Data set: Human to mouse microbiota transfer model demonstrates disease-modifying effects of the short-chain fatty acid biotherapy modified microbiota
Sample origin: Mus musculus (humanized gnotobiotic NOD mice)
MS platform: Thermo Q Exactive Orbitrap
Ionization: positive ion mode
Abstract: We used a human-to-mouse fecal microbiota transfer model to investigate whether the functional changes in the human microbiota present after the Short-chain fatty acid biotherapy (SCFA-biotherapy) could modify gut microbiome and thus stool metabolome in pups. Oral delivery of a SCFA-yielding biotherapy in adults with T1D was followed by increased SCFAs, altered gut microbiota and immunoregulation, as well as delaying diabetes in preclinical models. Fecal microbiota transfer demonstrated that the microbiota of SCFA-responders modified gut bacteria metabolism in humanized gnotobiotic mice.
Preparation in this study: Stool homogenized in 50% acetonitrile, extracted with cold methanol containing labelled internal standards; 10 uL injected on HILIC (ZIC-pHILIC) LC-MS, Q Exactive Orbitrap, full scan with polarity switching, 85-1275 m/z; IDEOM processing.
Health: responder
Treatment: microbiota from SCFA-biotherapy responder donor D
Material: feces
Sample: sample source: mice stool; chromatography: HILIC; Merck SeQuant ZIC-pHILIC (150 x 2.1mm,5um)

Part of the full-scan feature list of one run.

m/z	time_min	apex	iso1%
417.297	3.61	2.3e6	-
474.301	3.61	1.7e6	-
386.291	3.61	1.6e6	-
371.279	3.61	1.5e6	-
455.316	3.61	1.3e6	-
471.310	3.61	1.3e6	-
660.505	3.61	1.1e6	-
418.167	3.61	1.1e6	-
552.267	3.63	2.2e6	-
503.189	3.63	2.1e6	38
369.264	3.63	2.0e6	-
123.117	3.63	1.6e6	-
294.215	3.63	1.6e6	-
555.281	3.64	2.3e6	-
680.518	3.64	2.1e6	-
177.055	3.64	1.2e6	-
514.292	3.66	2.7e6	-
658.412	3.66	1.9e6	82
548.352	3.66	1.6e6	-
702.939	3.66	1.3e6	-
364.343	3.66	1.1e6	-
768.979	3.66	1.1e6	-
488.240	3.67	5.3e6	-
466.229	3.67	3.6e6	18
399.197	3.67	3.1e6	-
547.350	3.67	2.5e6	-
337.237	3.67	2.4e6	-
524.275	3.67	1.9e6	-
458.229	3.67	1.4e6	-
173.118	3.67	1.2e6	-
563.311	3.67	1.1e6	-
543.282	3.69	3.3e6	35
261.222	3.69	3.3e6	27
384.184	3.69	2.8e6	33
456.319	3.69	1.5e6	-
109.101	3.69	1.5e6	-
367.248	3.69	1.5e6	-
746.966	3.69	1.1e6	-
313.238	3.70	5.0e6	-
410.164	3.70	3.6e6	25
